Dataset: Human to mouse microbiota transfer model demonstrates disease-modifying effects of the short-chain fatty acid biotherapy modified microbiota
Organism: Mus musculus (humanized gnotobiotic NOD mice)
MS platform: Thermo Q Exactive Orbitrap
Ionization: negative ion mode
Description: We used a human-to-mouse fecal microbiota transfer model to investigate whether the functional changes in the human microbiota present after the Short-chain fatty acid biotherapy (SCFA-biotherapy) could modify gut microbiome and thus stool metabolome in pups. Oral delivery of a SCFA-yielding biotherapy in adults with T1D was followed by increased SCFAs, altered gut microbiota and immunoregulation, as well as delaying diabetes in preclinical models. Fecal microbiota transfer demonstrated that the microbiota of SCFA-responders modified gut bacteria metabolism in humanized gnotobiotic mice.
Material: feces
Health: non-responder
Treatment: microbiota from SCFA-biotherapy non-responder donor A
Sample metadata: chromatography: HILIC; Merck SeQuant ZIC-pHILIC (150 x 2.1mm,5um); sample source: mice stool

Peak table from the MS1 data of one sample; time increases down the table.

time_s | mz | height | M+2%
572 | 413.0797 | 1.8e6 | -
572 | 208.0282 | 1.3e6 | -
572 | 151.0398 | 5.5e5 | -
572 | 203.0325 | 4.8e5 | -
572 | 293.1032 | 2.2e5 | -
572 | 354.1183 | 2.1e5 | -
573 | 187.0246 | 5.6e5 | -
573 | 107.0500 | 3.7e5 | -
573 | 110.0245 | 2.5e5 | -
574 | 160.0613 | 1.2e6 | -
574 | 117.0556 | 9.4e5 | -
574 | 186.0487 | 8.5e5 | -
574 | 479.2865 | 3.2e5 | -
574 | 127.8971 | 2.2e5 | -
574 | 271.0939 | 2.1e5 | -
575 | 164.0576 | 2.1e6 | -
575 | 188.0561 | 7.9e5 | -
575 | 827.1660 | 7.8e5 | -
575 | 252.0537 | 3.3e5 | -
575 | 356.0982 | 2.9e5 | -
575 | 279.0177 | 2.4e5 | -
575 | 404.1721 | 2.2e5 | -
575 | 278.0673 | 2.0e5 | -
575 | 210.0877 | 2.0e5 | -
575 | 237.0412 | 2.0e5 | -
575 | 164.0477 | 1.9e6 | -
575 | 133.0504 | 1.5e6 | -
575 | 246.0980 | 1.1e6 | -
575 | 413.5812 | 8.2e5 | -
575 | 302.0877 | 7.9e5 | -
575 | 279.1345 | 4.3e5 | -
575 | 300.0720 | 3.6e5 | -
575 | 339.6036 | 3.4e5 | -
575 | 171.0719 | 2.7e5 | -
575 | 157.0140 | 2.7e5 | -
575 | 367.1503 | 2.5e5 | -
575 | 317.1350 | 2.4e5 | -
575 | 326.1240 | 2.2e5 | -
576 | 340.1068 | 1.4e6 | -
576 | 273.0879 | 6.2e5 | -
576 | 266.0664 | 6.0e5 | -
576 | 681.2217 | 5.0e5 | -
576 | 110.9578 | 3.3e5 | -
576 | 209.0547 | 3.0e5 | -
576 | 231.0982 | 2.2e5 | -
577 | 177.0402 | 1.1e6 | -
577 | 226.4028 | 7.7e5 | -
577 | 180.9811 | 5.2e5 | -
577 | 239.0670 | 2.9e5 | -
577 | 203.1035 | 2.6e5 | -
577 | 344.1477 | 2.1e5 | -
578 | 234.0981 | 6.9e5 | -
578 | 206.0126 | 6.5e5 | -
578 | 276.0501 | 5.7e5 | -
578 | 246.0611 | 3.2e5 | -
578 | 300.1080 | 3.1e5 | -
579 | 307.1296 | 9.4e5 | -
579 | 236.0563 | 8.2e5 | -
579 | 198.0876 | 5.0e5 | -
579 | 139.0511 | 4.8e5 | -
579 | 310.1769 | 3.3e5 | -
579 | 189.0333 | 2.8e5 | -
579 | 351.1557 | 2.8e5 | -
579 | 198.9916 | 2.3e5 | -
579 | 539.1398 | 2.2e5 | -
580 | 204.0874 | 1.4e6 | -
580 | 245.0666 | 1.1e6 | -
580 | 191.0196 | 5.0e5 | -
580 | 262.0577 | 4.5e5 | -
580 | 305.1605 | 4.2e5 | -
580 | 220.0363 | 3.7e5 | -
580 | 226.7372 | 3.1e5 | -
580 | 100.0038 | 3.0e5 | -
580 | 358.1977 | 2.7e5 | -
580 | 368.1454 | 2.5e5 | -
580 | 263.1137 | 2.3e5 | -
581 | 191.0017 | 1.2e6 | -
581 | 143.0347 | 8.2e5 | -
581 | 142.0871 | 5.4e5 | -
581 | 170.0456 | 4.1e5 | -
581 | 231.1234 | 3.4e5 | -
581 | 315.1199 | 3.2e5 | -
581 | 230.0754 | 2.0e5 | -
582 | 245.0931 | 2.2e6 | -
582 | 567.1343 | 2.0e6 | -
582 | 283.5656 | 4.8e5 | -
582 | 204.0302 | 3.6e5 | -
582 | 182.0945 | 2.8e5 | -
582 | 184.0249 | 2.4e5 | -
582 | 236.0674 | 2.3e5 | -
582 | 278.0338 | 2.1e5 | -
583 | 141.0555 | 4.7e5 | -
583 | 256.1187 | 3.1e5 | -
583 | 354.1186 | 2.3e5 | -
584 | 342.1667 | 7.8e5 | -
584 | 216.0591 | 2.9e5 | -
584 | 156.0301 | 2.7e5 | -
584 | 370.1439 | 2.5e5 | -
584 | 163.0247 | 2.1e5 | -
585 | 398.0741 | 2.2e6 | -
585 | 176.9860 | 7.2e5 | -
585 | 375.1193 | 5.2e5 | -
585 | 238.1082 | 2.7e5 | -
585 | 179.0017 | 2.7e5 | -
585 | 317.1027 | 4.6e5 | -
585 | 523.2504 | 3.5e5 | -
585 | 414.1399 | 2.1e5 | -
586 | 254.1025 | 9.1e5 | -
586 | 568.1373 | 5.9e5 | -
586 | 186.9705 | 3.5e5 | -
586 | 291.0715 | 2.8e5 | -
586 | 290.0678 | 2.7e5 | -
586 | 288.0555 | 2.5e5 | -
586 | 259.0556 | 2.4e5 | -
586 | 160.0402 | 2.0e5 | -
587 | 398.5758 | 8.8e5 | -
587 | 797.1558 | 8.8e5 | -
587 | 291.1094 | 7.5e5 | -
587 | 193.0174 | 4.8e5 | -
587 | 493.0980 | 3.7e5 | -
587 | 336.1083 | 3.5e5 | -
587 | 147.0570 | 2.7e5 | -
587 | 352.1033 | 2.2e5 | -
588 | 324.0226 | 8.5e5 | -
588 | 460.1206 | 5.7e5 | -
588 | 282.0285 | 4.0e5 | -
588 | 220.0640 | 3.8e5 | -
588 | 342.1199 | 3.6e5 | -
588 | 179.0460 | 3.0e5 | -
588 | 273.1340 | 2.7e5 | -
588 | 369.1118 | 2.1e5 | -
589 | 258.0513 | 2.0e6 | -
589 | 244.0823 | 1.6e6 | -
589 | 252.0871 | 3.5e5 | -
589 | 251.1029 | 3.1e5 | -
590 | 220.0823 | 1.5e6 | -
590 | 200.0562 | 1.3e6 | -
590 | 290.1239 | 4.6e5 | -
590 | 281.0350 | 3.1e5 | -
590 | 226.1082 | 2.3e5 | -
590 | 167.0460 | 2.1e5 | -
591 | 265.0443 | 1.1e6 | -
591 | 271.0457 | 3.9e5 | -
591 | 362.1163 | 2.5e5 | -
591 | 342.0784 | 2.4e5 | -
592 | 181.0175 | 5.9e5 | -
592 | 216.0341 | 4.9e5 | -
592 | 327.0439 | 4.5e5 | -
592 | 408.1413 | 2.6e5 | -
592 | 181.0618 | 2.4e5 | -
592 | 215.1034 | 2.3e5 | -
592 | 358.1139 | 2.1e5 | -
593 | 349.1136 | 5.2e5 | -
593 | 233.0122 | 3.4e5 | -
593 | 246.0451 | 3.1e5 | -
593 | 234.0074 | 2.4e5 | -
593 | 167.0018 | 2.4e5 | -
594 | 361.1135 | 1.5e6 | -
594 | 210.9914 | 4.0e5 | -
594 | 248.0574 | 3.1e5 | -
594 | 294.0984 | 2.5e5 | -
594 | 563.1391 | 2.3e5 | -
594 | 412.1237 | 2.2e5 | -
594 | 116.0351 | 2.2e5 | -
594 | 156.0776 | 2.0e5 | -
595 | 306.0572 | 1.1e6 | -
595 | 292.1037 | 1.1e6 | -
595 | 259.1182 | 9.2e5 | -
595 | 279.0382 | 8.4e5 | -
595 | 184.0726 | 5.4e5 | -
595 | 112.0232 | 5.2e5 | -
595 | 305.0360 | 3.0e5 | -
595 | 348.0925 | 2.2e5 | -
595 | 338.0881 | 2.1e5 | -
595 | 327.0714 | 8.6e5 | -
595 | 356.1465 | 6.9e5 | -
595 | 261.1343 | 5.4e5 | -
595 | 225.0515 | 3.0e5 | -
595 | 153.0191 | 2.5e5 | -
595 | 284.0536 | 2.4e5 | -
595 | 143.0712 | 2.4e5 | -
595 | 321.1087 | 2.4e5 | -
595 | 327.0235 | 2.3e5 | -
595 | 282.0438 | 2.1e5 | -
596 | 174.0986 | 2.5e6 | -
596 | 240.0874 | 1.4e6 | -
596 | 249.0072 | 5.0e5 | -
596 | 487.3047 | 3.9e5 | -
596 | 147.0449 | 3.5e5 | -
596 | 240.0532 | 2.6e5 | -
596 | 355.1016 | 2.4e5 | -
596 | 373.1608 | 2.0e5 | -
597 | 451.0657 | 1.5e6 | -
597 | 165.0226 | 1.0e6 | -
597 | 254.1233 | 6.8e5 | -
597 | 228.0511 | 3.5e5 | -
597 | 268.0941 | 3.3e5 | -
597 | 309.1454 | 2.4e5 | -
597 | 192.0666 | 2.1e5 | -
597 | 301.0355 | 2.0e5 | -
598 | 272.0770 | 2.3e6 | -
598 | 569.1116 | 3.6e5 | -
598 | 122.0659 | 3.4e5 | -
598 | 114.0195 | 3.2e5 | -
598 | 263.0227 | 2.6e5 | -
598 | 205.0505 | 2.3e5 | -
599 | 245.1392 | 1.5e6 | -
599 | 275.1027 | 3.9e5 | -
599 | 149.0453 | 2.7e5 | -
599 | 247.0277 | 2.4e5 | -
600 | 204.9811 | 4.3e5 | -
600 | 424.2082 | 2.6e5 | -
600 | 530.1273 | 2.3e5 | -
600 | 339.1552 | 2.3e5 | -
600 | 359.1455 | 2.3e5 | -
601 | 265.1190 | 2.5e6 | -
601 | 270.0612 | 3.9e5 | -
601 | 206.9701 | 3.8e5 | -
601 | 171.0296 | 3.4e5 | -
601 | 100.0528 | 3.2e5 | -
601 | 273.0807 | 3.2e5 | -
601 | 334.0597 | 2.5e5 | -
601 | 230.1140 | 2.5e5 | -
601 | 90.0276 | 2.4e5 | -
602 | 201.1130 | 1.4e6 | -
602 | 323.0768 | 1.2e6 | -
602 | 659.3323 | 8.0e5 | -
602 | 218.1028 | 6.3e5 | -
602 | 317.1354 | 2.3e5 | -
603 | 228.9784 | 2.2e6 | -
603 | 284.0772 | 4.5e5 | -
603 | 412.0544 | 3.3e5 | -
603 | 246.0613 | 2.4e5 | -
603 | 521.1547 | 2.3e5 | -
604 | 174.0405 | 5.2e5 | -
604 | 268.9710 | 4.7e5 | -
604 | 331.1020 | 4.6e5 | -
604 | 221.1028 | 2.4e5 | -
604 | 323.1241 | 2.3e5 | -
604 | 111.0450 | 2.3e5 | -
604 | 245.0774 | 2.2e5 | -
604 | 538.1258 | 2.1e5 | -
605 | 206.9763 | 6.9e5 | -
605 | 207.0129 | 5.6e5 | -
605 | 207.0169 | 5.5e5 | -
605 | 379.1499 | 3.7e5 | -
605 | 303.1440 | 2.2e5 | -
605 | 201.0514 | 9.2e5 | -
605 | 243.0982 | 7.8e5 | -
605 | 267.0177 | 3.6e5 | -
605 | 268.9967 | 3.1e5 | -
605 | 171.0719 | 2.7e5 | -
605 | 350.1347 | 2.4e5 | -
605 | 677.4943 | 2.2e5 | -
606 | 236.0782 | 2.0e6 | -
606 | 343.1497 | 7.3e5 | -
606 | 207.0303 | 3.6e5 | -
606 | 280.0824 | 3.5e5 | -
606 | 225.0766 | 2.2e5 | -
607 | 188.0926 | 4.6e5 | -
607 | 135.0561 | 2.7e5 | -
607 | 153.0667 | 2.6e5 | -
607 | 541.2069 | 2.5e5 | -
607 | 356.0979 | 2.4e5 | -
607 | 349.2013 | 2.4e5 | -
607 | 171.0409 | 2.4e5 | -
607 | 162.0557 | 2.2e5 | -
607 | 354.0596 | 2.2e5 | -
607 | 357.2500 | 2.2e5 | -
608 | 347.1243 | 3.3e5 | -
608 | 149.0716 | 2.9e5 | -
608 | 259.0454 | 2.6e5 | -
608 | 301.1048 | 2.1e5 | -
609 | 123.0561 | 4.3e5 | -
609 | 305.1162 | 3.7e5 | -
609 | 296.0441 | 2.2e5 | -
609 | 276.0730 | 2.1e5 | -
610 | 465.1504 | 3.8e5 | -
610 | 122.0610 | 2.2e5 | -
611 | 157.0130 | 6.3e5 | -
611 | 379.0961 | 3.4e5 | -
611 | 237.0405 | 2.4e5 | -
611 | 209.0468 | 2.1e5 | -
612 | 339.1192 | 5.1e5 | -
612 | 663.3626 | 2.8e5 | -
612 | 421.1288 | 2.8e5 | -
612 | 388.1204 | 2.5e5 | -
612 | 317.1351 | 2.2e5 | -
613 | 230.0663 | 7.4e5 | -
613 | 112.0514 | 2.9e5 | -
613 | 273.0384 | 2.2e5 | -
613 | 250.0642 | 2.0e5 | -
614 | 110.0357 | 1.1e6 | -
614 | 141.0191 | 4.7e5 | -
614 | 539.1381 | 4.0e5 | -
614 | 100.0402 | 2.9e5 | -
615 | 228.0986 | 1.7e6 | -
615 | 220.0724 | 9.9e5 | -
615 | 157.0504 | 9.3e5 | -
615 | 211.0610 | 2.7e5 | -
615 | 384.1397 | 2.2e5 | -
615 | 195.0659 | 5.1e5 | -
615 | 273.1815 | 5.1e5 | -
615 | 282.1212 | 4.5e5 | -
615 | 172.0249 | 3.2e5 | -
615 | 270.0735 | 2.8e5 | -
615 | 185.1056 | 2.1e5 | -
615 | 195.0323 | 2.1e5 | -
616 | 249.0612 | 2.2e6 | -
616 | 235.0820 | 1.7e6 | -
616 | 239.0668 | 1.3e6 | -
616 | 570.1347 | 4.8e5 | -
616 | 223.0819 | 3.7e5 | -
616 | 364.9962 | 3.7e5 | -
616 | 196.0722 | 3.4e5 | -
616 | 431.0822 | 3.0e5 | -
616 | 278.1244 | 2.8e5 | -
617 | 213.0076 | 4.3e5 | -
617 | 255.0981 | 3.5e5 | -
617 | 233.0101 | 3.2e5 | -
617 | 187.0245 | 2.5e5 | -
618 | 201.0402 | 1.6e6 | -
618 | 363.1416 | 4.6e5 | -
618 | 248.0647 | 4.3e5 | -
618 | 153.0388 | 3.5e5 | -
618 | 380.0947 | 3.4e5 | -
618 | 231.1234 | 2.7e5 | -
618 | 404.1667 | 2.6e5 | -
618 | 284.1253 | 2.3e5 | -
619 | 259.0819 | 2.3e6 | -
619 | 94.9804 | 1.6e6 | -
619 | 176.0463 | 7.2e5 | -
619 | 155.0823 | 4.6e5 | -
619 | 135.0661 | 2.9e5 | -
619 | 210.0879 | 2.5e5 | -
619 | 235.0261 | 2.1e5 | -
620 | 227.0030 | 1.4e6 | -
620 | 306.0974 | 4.2e5 | -
620 | 339.6035 | 2.4e5 | -
621 | 307.1296 | 9.9e5 | -
621 | 307.0838 | 8.2e5 | -
621 | 246.0874 | 3.3e5 | -
621 | 156.0302 | 2.4e5 | -
621 | 159.0660 | 2.3e5 | -
622 | 245.0301 | 1.1e6 | -
622 | 251.0226 | 2.6e5 | -
622 | 326.0877 | 2.4e5 | -
622 | 309.0184 | 2.1e5 | -
623 | 271.0818 | 1.2e6 | -
623 | 284.0436 | 9.9e5 | -
623 | 177.0766 | 3.5e5 | -
623 | 246.9890 | 2.8e5 | -
623 | 433.1125 | 2.7e5 | -
623 | 215.0753 | 2.0e5 | -
624 | 320.0772 | 1.3e6 | -
624 | 253.1303 | 5.7e5 | -
624 | 289.1652 | 5.1e5 | -
624 | 187.0360 | 2.7e5 | -
624 | 294.0839 | 2.5e5 | -
625 | 297.1089 | 1.0e6 | -
625 | 343.0817 | 3.7e5 | -
625 | 381.0753 | 3.7e5 | -
625 | 181.0868 | 3.6e5 | -
625 | 242.1022 | 2.3e5 | -
625 | 173.0101 | 2.3e5 | -
625 | 296.1131 | 2.1e5 | -
625 | 390.1656 | 2.0e5 | -
625 | 270.0976 | 2.2e6 | -
625 | 214.0718 | 2.1e6 | -
625 | 260.1133 | 6.3e5 | -
625 | 153.0303 | 4.4e5 | -
625 | 288.0862 | 3.6e5 | -
625 | 326.1099 | 3.5e5 | -
625 | 273.0972 | 3.5e5 | -
625 | 258.0765 | 3.0e5 | -
625 | 457.1544 | 2.3e5 | -
625 | 184.0248 | 2.1e5 | -
626 | 94.9804 | 1.6e6 | -
626 | 338.1099 | 6.5e5 | -
626 | 321.1080 | 3.1e5 | -
626 | 385.0921 | 2.7e5 | -
626 | 147.0449 | 2.2e5 | -
626 | 193.0502 | 2.2e5 | -
626 | 258.1455 | 2.1e5 | -
626 | 140.0351 | 2.0e5 | -
627 | 91.0399 | 2.4e6 | -
627 | 191.0125 | 6.6e5 | -
627 | 317.1237 | 5.2e5 | -
627 | 180.0442 | 3.8e5 | -
627 | 129.0191 | 3.2e5 | -
627 | 316.1032 | 2.9e5 | -
627 | 346.1133 | 2.6e5 | -
627 | 387.1395 | 2.2e5 | -
627 | 352.1031 | 2.1e5 | -
627 | 295.1035 | 2.1e5 | -
627 | 225.1241 | 2.0e5 | -
627 | 313.1047 | 2.0e5 | -
628 | 383.0689 | 2.5e6 | -
628 | 155.0347 | 8.4e5 | -
628 | 767.1449 | 5.9e5 | -
